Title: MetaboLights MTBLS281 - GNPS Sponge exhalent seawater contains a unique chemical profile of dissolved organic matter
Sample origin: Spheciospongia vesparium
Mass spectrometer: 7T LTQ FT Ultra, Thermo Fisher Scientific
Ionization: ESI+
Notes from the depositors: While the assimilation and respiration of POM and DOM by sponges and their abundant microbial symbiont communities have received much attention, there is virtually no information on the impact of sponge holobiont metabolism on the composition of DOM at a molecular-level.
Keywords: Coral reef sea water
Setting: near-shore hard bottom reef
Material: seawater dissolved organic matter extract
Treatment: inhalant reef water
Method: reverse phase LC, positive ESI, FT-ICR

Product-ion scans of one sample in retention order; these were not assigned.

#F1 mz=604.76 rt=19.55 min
459.0244:9 476.3273:9 476.9773:12 505.1095:9 525.2573:8 527.1345:8 533.2930:8 545.0378:9 559.1139:37 568.1342:8 568.9296:21 569.4645:20 586.1683:56 586.9862:100

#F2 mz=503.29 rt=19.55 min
341.1407:5 375.2153:10 397.2815:7 411.4473:5 421.2294:5 440.9671:5 449.1705:8 457.0595:19 459.1875:9 467.1029:26 473.1725:6 474.5213:7 485.0412:100 486.2910:7

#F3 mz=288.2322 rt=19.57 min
87.9439:14 116.9528:100 131.0359:49 173.0818:80 175.0266:6 202.2096:5 214.2372:10 228.2163:7 232.2576:6 242.1908:12 243.1311:7 246.2159:6 270.1030:63 271.1207:19

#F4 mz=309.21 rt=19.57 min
221.2648:5 231.0519:5 237.1682:4 247.1034:4 249.0235:5 253.0977:6 262.9909:15 265.2162:8 267.2163:6 273.1765:18 281.2269:7 290.2123:7 291.1204:100 292.1795:5

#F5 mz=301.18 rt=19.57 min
149.0360:11 172.9507:5 217.0930:5 219.1571:5 227.1943:7 241.2000:8 245.1283:7 255.1594:18 257.2218:6 259.2545:8 265.0341:16 273.1617:10 283.0367:100 286.1082:5

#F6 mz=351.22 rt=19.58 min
217.0857:3 236.9921:3 288.1892:48 289.1195:5 291.2584:6 297.1379:5 305.2508:21 306.2078:5 307.1651:6 315.0954:18 323.1297:3 332.2419:4 333.0417:100 334.0608:5

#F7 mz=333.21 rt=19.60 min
201.1167:3 210.9768:3 221.0112:3 251.1517:2 255.1199:4 269.2858:5 270.8937:3 273.1605:9 287.0797:15 289.0901:5 297.1988:13 305.1571:5 315.1004:100 316.2538:5

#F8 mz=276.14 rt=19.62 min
162.0551:6 185.9925:18 190.0841:8 216.0015:20 216.9805:7 218.0686:7 220.1101:7 230.1338:45 234.0859:13 240.1776:13 248.0861:15 258.1485:100 259.0496:11 260.8085:7

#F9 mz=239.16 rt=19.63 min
122.9518:7 137.0255:7 146.9946:10 165.0222:30 175.0944:9 179.1551:12 181.1091:6 183.1118:10 193.0786:29 195.1462:7 197.0044:19 203.1479:9 211.0426:14 221.0129:100

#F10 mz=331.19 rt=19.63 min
161.0915:4 211.0422:3 229.1142:4 231.1979:4 255.0609:4 259.0122:4 267.1568:11 271.2296:8 285.1494:22 287.2398:4 289.2000:4 295.2651:10 303.2429:10 313.1452:100

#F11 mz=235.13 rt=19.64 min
81.0490:7 123.0026:100 175.0566:11 176.9488:5 179.0242:38 189.0308:14 190.0624:4 191.0313:4 193.1020:11 193.8674:6 199.1908:6 207.0663:12 217.0987:73 218.0473:7

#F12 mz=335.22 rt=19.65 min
229.2558:3 261.1044:3 271.0782:8 273.2115:3 275.1507:6 281.1111:3 289.2783:18 291.0853:3 299.0777:20 303.1685:5 305.1402:5 307.1784:9 317.0975:100 318.0452:10

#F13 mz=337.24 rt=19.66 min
263.1321:5 273.2415:7 275.0443:5 277.0779:8 279.0830:4 283.1920:3 291.0769:7 292.0806:4 293.1333:6 301.1232:17 306.9261:4 308.9375:5 319.0981:100 320.1398:13

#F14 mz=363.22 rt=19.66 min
176.9361:4 205.1092:3 271.1236:5 299.1117:6 301.2114:5 302.9703:10 305.2111:7 317.0761:15 318.1881:4 319.1110:6 327.2261:15 331.0995:5 345.1131:100 346.2149:8

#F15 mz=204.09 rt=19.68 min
125.9892:71 138.0313:13 144.1626:6 148.0615:3 157.9616:3 160.1763:3 161.9977:6 163.1561:2 167.8895:34 174.0313:2 176.1780:5 185.9810:100 187.1304:6 188.8277:5

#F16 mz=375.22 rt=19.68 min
247.0977:7 311.1803:7 315.2105:12 319.0497:5 328.2118:7 329.0152:12 329.8784:4 330.9949:10 339.1140:15 343.0992:5 346.9988:6 356.2859:13 357.1765:100 358.2189:11

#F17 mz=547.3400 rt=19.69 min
419.1844:16 429.2886:6 455.3312:5 475.1704:6 483.3766:5 485.3511:14 487.3461:59 488.3577:8 500.8782:8 503.2455:11 511.0931:18 529.1695:100 530.1943:32 532.1998:5

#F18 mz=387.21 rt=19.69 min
299.1741:5 302.0242:4 303.0552:6 323.2762:7 325.0992:10 329.1071:4 331.1371:42 333.2607:5 341.1307:11 342.9917:15 351.2023:23 355.1971:5 369.1357:100 370.1352:4

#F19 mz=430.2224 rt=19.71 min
191.1506:5 191.9761:5 220.0417:6 221.9069:6 348.2861:8 356.1678:5 366.1915:5 368.1742:9 376.2652:6 384.1410:11 385.2365:5 394.2421:22 412.1781:100 412.9715:9

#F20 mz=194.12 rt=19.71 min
120.9643:2 134.0473:1 134.9942:5 138.1482:3 148.0443:2 152.0864:3 152.9324:5 159.1638:3 166.0231:100 175.9612:11 177.1608:2 179.0408:16

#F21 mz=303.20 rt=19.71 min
189.1445:4 215.0679:5 229.0860:8 233.1013:8 239.0446:4 241.2942:5 243.2083:22 247.2558:4 257.0776:25 259.1235:7 267.0412:14 275.0298:9 285.1454:100 286.1932:7

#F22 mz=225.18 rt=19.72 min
108.9785:5 137.0666:11 150.9601:6 164.9653:6 166.0928:5 169.0223:7 179.0644:9 181.0446:6 183.0301:12 183.9926:5 189.0457:16 197.1225:9 207.0242:100 208.1362:6

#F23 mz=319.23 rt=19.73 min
241.1943:3 243.1685:5 244.9879:4 255.1216:7 257.2292:3 259.1440:8 260.9875:4 273.1540:15 275.1938:4 277.1175:4 283.2773:11 289.2621:3 291.1408:6 301.0767:100

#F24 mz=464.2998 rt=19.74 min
336.2178:3 387.1859:4 401.0935:5 403.2162:3 405.2215:4 418.1296:7 419.1700:11 421.3197:6 428.2477:35 429.0838:9 445.1766:8 446.1384:100 447.0478:19 454.8147:3

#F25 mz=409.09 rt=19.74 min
177.0788:8 203.0563:12 231.1249:10 231.9587:7 281.1822:100 327.2538:7 345.2140:17 346.1609:8 349.0278:9 363.2116:12 373.1051:9 390.3308:24 391.1425:70 392.0731:7

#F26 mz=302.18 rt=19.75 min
186.0903:18 215.1297:19 224.2633:4 225.2650:3 228.1387:4 230.0160:4 232.0493:100 255.2540:4 256.0510:68 257.0102:4 258.1328:4 283.1381:5 284.0524:88 285.1544:9

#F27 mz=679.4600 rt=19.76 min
331.2812:15 498.7138:17 551.0241:15 551.7526:25 563.5660:16 603.2091:20 615.4675:13 621.3990:50 634.4654:15 635.2812:17 642.9078:37 661.1218:100 662.1186:30 670.8825:19

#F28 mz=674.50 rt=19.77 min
291.0827:12 348.7837:9 357.9028:13 406.7829:11 431.9851:9 546.3226:8 547.3328:29 610.1760:8 611.5197:15 629.4327:27 633.0654:8 655.6865:26 656.3109:33 657.1191:100

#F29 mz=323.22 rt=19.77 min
191.0030:6 193.1735:4 249.1074:5 251.0438:23 259.1660:5 263.0836:17 268.0382:5 277.1062:20 279.1071:7 287.2053:12 291.0201:5 295.2523:4 305.1063:100 306.0208:4

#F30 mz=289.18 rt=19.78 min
160.9601:5 211.0493:6 215.1101:9 225.1592:8 227.0492:7 229.1258:15 231.1590:5 243.0645:16 245.1440:7 247.2384:7 253.2658:11 261.2134:6 271.1349:100 272.1493:5

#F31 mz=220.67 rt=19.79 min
149.1781:45 161.0916:20 165.0537:12 167.0291:25 175.1303:20 177.0395:12 178.1039:17 179.1282:27 184.1997:20 192.0512:22 193.1348:13 202.0517:82 203.1345:100 204.1368:25

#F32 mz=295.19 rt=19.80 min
197.0428:4 211.1474:4 223.0087:3 231.0969:5 235.0604:7 237.1196:5 249.1765:16 251.2482:5 253.0706:6 259.1794:14 263.0793:9 267.0948:10 277.0697:100 278.0398:13

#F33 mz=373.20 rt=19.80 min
222.9427:21 224.9110:11 249.0731:5 309.0698:5 327.1178:19 328.1572:5 329.1856:14 337.2029:24 341.1070:10 345.1479:6 354.1390:14 355.1619:100 356.1574:13 358.1357:7

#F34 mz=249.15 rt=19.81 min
147.1740:4 161.1225:7 185.1899:6 189.0600:8 191.0977:6 193.1964:9 203.0668:15 204.9873:9 207.0645:12 213.0848:4 221.1449:10 230.2788:4 231.0381:100 232.0336:13

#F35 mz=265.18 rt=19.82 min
123.0702:6 147.1142:11 187.1353:6 201.1172:6 205.0640:7 207.1990:25 209.1538:7 219.1482:24 220.1727:5 221.0687:8 229.0226:6 237.2201:5 247.0537:100 247.9219:8

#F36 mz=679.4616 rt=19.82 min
443.1828:12 553.3729:14 554.0047:9 563.5574:13 618.1914:11 620.2446:7 621.2884:9 622.4668:26 644.0951:13 644.9528:28 646.6736:8 662.1967:100 663.0736:51 670.8965:10

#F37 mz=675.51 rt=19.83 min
333.1598:11 348.9399:7 407.1791:8 430.1378:7 576.1035:9 587.6473:8 612.2698:7 631.3552:6 632.0530:7 638.9453:13 639.5032:11 640.3010:7 657.2324:100 658.2274:49

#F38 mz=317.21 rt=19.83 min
203.0694:4 229.0527:4 253.1733:8 255.1930:5 257.1126:11 258.0781:4 261.1718:4 271.1575:25 273.1091:8 275.0914:4 281.1823:8 289.1956:9 299.1556:100 300.1596:5

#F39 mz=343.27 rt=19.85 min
215.9093:4 240.2229:32 243.1023:3 269.3070:3 283.1528:7 297.1887:11 298.0651:5 299.2704:4 300.1264:4 307.1355:8 311.3076:4 315.2114:6 325.2126:100 326.2366:9

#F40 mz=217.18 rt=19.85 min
110.9698:12 146.1262:8 157.0933:14 161.0603:9 171.0522:19 172.1035:11 172.9873:23 175.0740:35 175.8494:16 184.9945:6 188.9719:52 199.0885:100 200.0271:35 202.0108:10

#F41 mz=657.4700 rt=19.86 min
233.1318:10 406.9997:10 516.7896:11 529.1843:27 565.6117:12 576.0567:9 610.9568:12 613.3518:23 621.2292:39 627.2587:16 639.2349:100 640.2484:24 647.7252:16 657.4783:32

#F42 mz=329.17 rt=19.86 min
132.9681:11 173.1642:8 201.1363:9 209.0739:5 217.0723:31 265.2384:8 269.0652:8 283.1190:23 284.2350:7 285.0863:6 293.1325:11 311.1158:100 311.9785:10 329.1703:20

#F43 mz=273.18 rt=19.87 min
132.9548:6 200.9956:6 213.0132:16 213.9454:7 216.9753:9 227.0656:18 228.1193:6 229.0963:10 231.1123:12 237.2262:11 240.9918:7 245.3021:16 255.1119:100 256.0205:16

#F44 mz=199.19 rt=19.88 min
69.0172:9 80.9832:12 83.0167:10 97.0464:14 98.1125:15 107.8960:13 111.1078:11 122.0224:14 139.1040:13 152.9970:15 157.1790:32 163.0130:19 171.0594:25 180.9720:100

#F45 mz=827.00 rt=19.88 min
333.8167:11 454.2352:7 628.2826:7 644.2255:12 648.0958:7 698.8699:6 699.4978:8 747.5935:11 764.1490:7 765.2961:10 789.9144:7 791.1287:21 808.0486:100 809.0274:22

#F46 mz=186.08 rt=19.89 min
60.0226:4 96.0313:3 116.0863:2 125.9343:32 127.0723:12 130.0605:20 138.0060:7 140.0844:8 141.9332:6 143.9723:29 158.0553:7 168.0080:100 169.0291:4 171.0876:4

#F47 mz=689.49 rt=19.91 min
300.6966:8 485.7385:10 507.2223:10 542.8434:11 562.3878:19 609.4340:10 617.2695:12 624.6766:11 626.1765:13 643.0934:14 645.3641:12 653.2402:31 658.1640:11 671.0995:100

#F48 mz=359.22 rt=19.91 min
281.1268:7 287.2093:4 295.1284:4 297.2822:10 299.0900:6 313.2225:18 314.2306:4 315.1838:8 316.3100:6 323.2622:12 330.9148:5 340.1886:10 341.1137:100 342.2161:12

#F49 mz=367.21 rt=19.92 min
249.1152:6 285.0914:5 289.9172:5 307.1282:6 320.3600:5 321.1057:16 322.1062:12 323.2003:8 330.2712:5 331.2884:17 339.2600:5 348.1684:11 349.1044:100 350.1728:11

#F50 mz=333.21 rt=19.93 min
206.1426:4 217.1235:2 241.2136:3 255.0445:5 263.1700:2 269.1285:5 273.1533:5 287.1479:13 289.0716:8 297.1132:18 303.2192:2 305.1234:7 315.1050:100 316.1787:7

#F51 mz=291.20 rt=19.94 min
191.0768:4 217.1732:4 219.1624:4 227.1333:5 231.0952:32 245.0959:15 246.1906:5 247.2027:7 248.0834:4 249.2022:5 255.1496:12 263.1270:12 273.0522:100 274.2293:10

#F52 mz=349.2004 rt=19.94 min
222.0929:5 264.2007:3 271.1584:5 285.2323:8 289.0004:10 302.7121:4 303.2220:19 305.1840:7 306.3426:4 313.2478:17 317.2290:7 330.1591:11 331.1426:100 332.0804:11

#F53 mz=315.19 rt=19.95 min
177.0933:4 227.2431:6 241.0831:10 251.1591:5 253.1117:4 255.1631:9 259.1904:5 269.1186:10 271.1967:5 279.1271:11 283.0102:4 287.2815:8 297.0962:100 298.3659:5

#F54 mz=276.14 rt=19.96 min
188.0841:7 198.1194:6 205.9687:7 217.0605:6 230.0002:18 231.9236:10 233.2370:7 234.0028:7 240.2200:12 244.1325:6 247.9507:8 257.0667:10 258.1086:100 259.2398:12

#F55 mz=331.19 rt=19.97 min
205.0600:3 213.2419:4 233.0664:3 238.9818:4 267.1828:7 271.1509:6 285.0230:16 287.1716:6 295.1586:9 299.0800:4 302.9591:5 312.3245:5 313.1431:100 314.1695:4

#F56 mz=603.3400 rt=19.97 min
415.3110:29 448.3331:6 475.2657:11 522.2278:8 530.2656:7 538.8509:6 542.0829:6 542.9236:6 556.7545:8 559.4639:9 562.0412:6 567.1638:53 584.5894:24 585.2202:100

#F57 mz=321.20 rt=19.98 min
233.0946:3 240.9591:3 247.0755:3 249.2529:3 257.0945:5 261.2009:6 275.1269:12 276.1753:3 277.2235:4 285.1946:13 289.1136:3 293.1910:3 303.0847:100 304.1639:9

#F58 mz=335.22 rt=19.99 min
149.1136:3 271.1824:7 275.2267:5 281.1556:4 289.1635:15 290.1277:5 290.7758:3 293.0840:3 299.1241:19 305.1954:3 307.1755:3 316.0684:3 317.0782:100 318.1781:6

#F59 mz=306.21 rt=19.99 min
144.9967:5 174.1132:17 192.0558:11 232.2226:5 244.2551:5 246.1331:7 248.2184:5 260.2258:10 264.9690:5 270.1801:4 274.1892:5 288.0965:100 289.0318:39 306.2110:11

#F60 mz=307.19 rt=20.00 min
174.1097:5 219.0870:15 229.0256:5 233.1498:8 243.2860:4 245.1633:4 261.0603:21 263.1750:6 265.3000:5 271.1102:19 279.2272:8 288.2192:29 289.1688:100 290.2285:10

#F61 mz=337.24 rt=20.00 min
237.1538:5 255.2985:3 259.0251:4 263.0905:4 273.2307:4 277.1568:5 291.1900:20 293.0721:7 301.0677:20 305.2321:7 307.1409:4 309.2230:3 319.0655:100 319.9988:6

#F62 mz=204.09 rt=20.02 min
125.9224:57 138.0093:10 144.0712:4 158.1115:4 160.1929:3 160.8009:3 161.9847:4 163.1100:4 167.9410:38 176.0053:9 177.0534:5 186.0427:100 187.0590:6 189.0876:5

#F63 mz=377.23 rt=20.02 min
221.0755:7 231.1124:8 249.0987:15 313.2351:6 315.3698:4 317.3128:5 331.1499:11 332.0628:7 333.1950:9 334.8753:4 341.2002:15 347.0162:4 359.0719:100 360.2505:11

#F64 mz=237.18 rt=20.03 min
149.1200:5 163.0565:8 167.0667:3 177.1036:6 178.1196:5 181.0798:6 190.9870:9 193.1971:5 194.9542:7 201.0426:13 209.1134:5 219.0704:100 220.1630:5 222.0880:6

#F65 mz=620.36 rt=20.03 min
354.1487:17 421.3227:10 423.3563:10 464.3236:10 538.7923:12 573.9891:9 574.8120:9 575.9990:9 584.6393:33 585.3332:36 593.2893:11 599.0382:10 602.0647:66 603.1433:100

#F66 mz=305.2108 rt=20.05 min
199.1608:4 205.0347:5 221.1137:5 241.0314:4 243.0598:7 245.0560:13 259.1726:24 262.9801:5 269.1526:8 273.0782:5 275.0202:6 277.1014:9 287.1031:100 287.9279:8

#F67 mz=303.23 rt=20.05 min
200.9906:5 215.1773:5 229.2029:7 243.1593:9 247.1286:5 257.1414:26 258.9374:5 261.1679:8 267.1952:7 271.1242:5 273.1405:5 275.1248:8 285.1346:100 286.1518:6

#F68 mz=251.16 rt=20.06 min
134.9328:9 151.0702:7 165.0051:7 166.9754:8 190.9777:9 195.0916:9 205.0843:16 207.0779:12 208.9614:8 215.2201:7 219.1208:9 223.0757:15 233.0782:100 234.1001:8

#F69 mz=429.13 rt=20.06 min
283.0634:15 301.1720:7 345.1332:7 365.2217:22 369.2333:8 382.0492:7 383.0420:24 384.2923:9 385.1639:13 387.2976:9 393.1427:30 401.0409:11 410.2522:29 411.1273:100

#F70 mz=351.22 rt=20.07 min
149.1076:3 273.2874:3 277.2157:3 287.0254:4 291.2535:6 305.0974:15 307.3597:5 308.1391:3 315.1329:18 319.1300:4 323.0098:3 332.1499:3 333.1031:100 333.9796:10

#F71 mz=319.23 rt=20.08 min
183.1712:3 229.1010:4 231.0900:4 241.1308:3 255.0882:6 257.1128:5 259.2141:6 271.2513:3 273.1645:14 275.1812:7 283.1841:20 291.1680:6 301.1637:100 302.1939:8

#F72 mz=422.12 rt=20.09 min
357.2192:8 359.1074:16 361.2656:9 376.1575:24 377.0666:62 378.0145:9 385.4234:10 386.2628:16 387.1682:13 394.3082:14 402.8175:16 403.3219:69 404.1436:100 405.0623:35

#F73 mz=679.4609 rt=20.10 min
425.1124:8 427.0327:7 429.2490:9 433.0074:19 447.4229:12 485.2670:8 505.3427:7 583.6093:8 598.0880:8 635.4432:15 643.1725:21 649.1874:10 661.1214:100 661.7829:16

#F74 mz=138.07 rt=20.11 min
56.0262:8 82.1123:4 92.8798:2 94.0680:8 95.9293:100 96.8826:94 98.1288:2 107.0833:1 110.0286:31 111.1392:8 119.9720:21 121.1115:12

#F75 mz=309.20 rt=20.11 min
146.9825:3 223.0425:4 227.1584:10 235.0822:4 248.0058:4 249.0007:5 263.1133:19 264.1274:6 266.8536:5 273.0945:9 277.0366:6 290.1658:3 291.1123:100 292.1544:6

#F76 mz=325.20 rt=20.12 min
171.0055:9 211.9953:5 213.1331:6 247.1875:5 265.1261:5 268.1217:79 269.1412:100 279.2782:15 281.2178:5 289.1522:12 293.1082:7 297.0508:5 307.0336:94 308.0278:9

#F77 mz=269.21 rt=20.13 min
154.9693:4 170.9971:10 185.1097:4 199.0904:4 205.1171:3 211.0892:4 213.1404:2 215.1651:4 223.1940:13 227.0037:6 233.2786:4 241.0570:7 251.1012:100 252.1472:4

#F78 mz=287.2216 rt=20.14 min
200.1736:5 226.2392:4 228.0283:10 232.2564:5 242.2019:8 245.0361:8 246.0379:10 252.2439:12 255.8272:4 259.0006:4 260.0501:17 270.0713:100 271.0966:17 273.2354:4

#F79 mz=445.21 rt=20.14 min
134.0170:4 194.0252:100 299.0357:4 362.9706:3 381.2316:5 383.2110:3 399.0373:8 400.1256:5 401.1437:7 404.0175:3 409.1129:11 426.3668:7 427.1393:46 428.2304:4

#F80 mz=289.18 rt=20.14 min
151.0623:5 227.0567:7 229.1808:7 230.9970:10 233.1550:5 243.1853:16 244.2327:5 245.1302:6 247.1210:13 253.2607:14 257.1367:4 261.1379:7 271.1224:100 272.0500:10

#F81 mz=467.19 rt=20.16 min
273.9748:4 385.1097:11 403.2492:3 407.1075:100 408.2137:21 421.1674:8 422.2010:3 423.1895:4 430.1097:3 431.1365:6 439.3647:3 448.2555:5 449.1091:34 450.3495:4

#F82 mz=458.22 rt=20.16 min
219.1947:13 378.2492:7 394.2019:6 396.2753:7 399.2079:8 412.1935:9 413.1776:12 414.1870:37 415.1766:7 421.2258:7 422.1492:100 439.3485:46 440.2049:98 441.1598:10

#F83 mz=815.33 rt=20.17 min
470.1531:28 470.9948:20 520.2633:24 625.2093:48 639.3979:22 643.3597:45 669.6174:56 703.0738:17 709.5598:25 711.2094:100 729.2224:70 733.2181:17 779.3826:37 797.2302:67

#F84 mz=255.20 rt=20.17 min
130.0485:6 132.9912:4 195.0411:9 195.9692:4 197.0778:6 199.0779:7 209.1553:8 211.1166:5 213.1547:14 219.1311:7 227.0730:15 234.1092:6 237.0203:100 238.1045:12

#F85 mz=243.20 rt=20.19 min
161.2078:2 169.1175:4 172.0906:2 183.1783:2 196.9605:9 198.0651:3 199.2129:4 201.0556:6 207.0480:9 215.0643:7 222.9464:4 225.1477:100 226.1706:6 228.2194:2

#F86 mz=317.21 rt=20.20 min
219.1665:5 229.1945:4 243.2023:9 253.0598:6 255.0576:4 257.0656:12 259.1034:3 271.1263:17 273.0563:9 275.0777:8 281.1567:16 289.1317:7 299.0412:100 300.0789:7

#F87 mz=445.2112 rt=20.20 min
133.9001:4 194.0767:100 195.0261:50 304.2271:4 341.0955:4 383.1621:4 386.2216:7 401.1170:8 410.2763:8 411.0416:6 427.2396:37 428.1502:50 429.2291:16 432.1312:4

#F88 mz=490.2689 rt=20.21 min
194.0175:4 409.1555:3 425.7195:2 427.0993:5 441.3731:4 443.6979:5 444.3370:7 445.0543:100 446.9857:3 454.2217:11 455.2027:8 471.0938:10 472.1012:41 473.0626:16

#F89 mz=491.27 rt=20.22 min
363.2551:7 401.3898:6 409.2077:11 413.2567:11 429.2223:8 445.2466:20 446.1674:47 447.2752:10 454.8393:21 455.3928:7 456.2907:6 461.0747:7 473.0403:100 474.2852:10

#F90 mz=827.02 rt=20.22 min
289.1798:14 680.5781:15 699.0201:14 703.6442:19 735.1753:13 772.0757:28 773.2000:16 781.4631:14 782.4631:26 783.2043:27 791.1174:26 793.9960:13 808.2703:32 809.0147:100

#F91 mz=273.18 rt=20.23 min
167.1032:6 173.1203:10 210.9404:5 213.0620:12 214.0965:7 215.1062:6 217.1729:10 226.9654:13 228.2592:4 230.0427:6 231.1510:14 245.1432:10 255.0954:100 258.2402:7
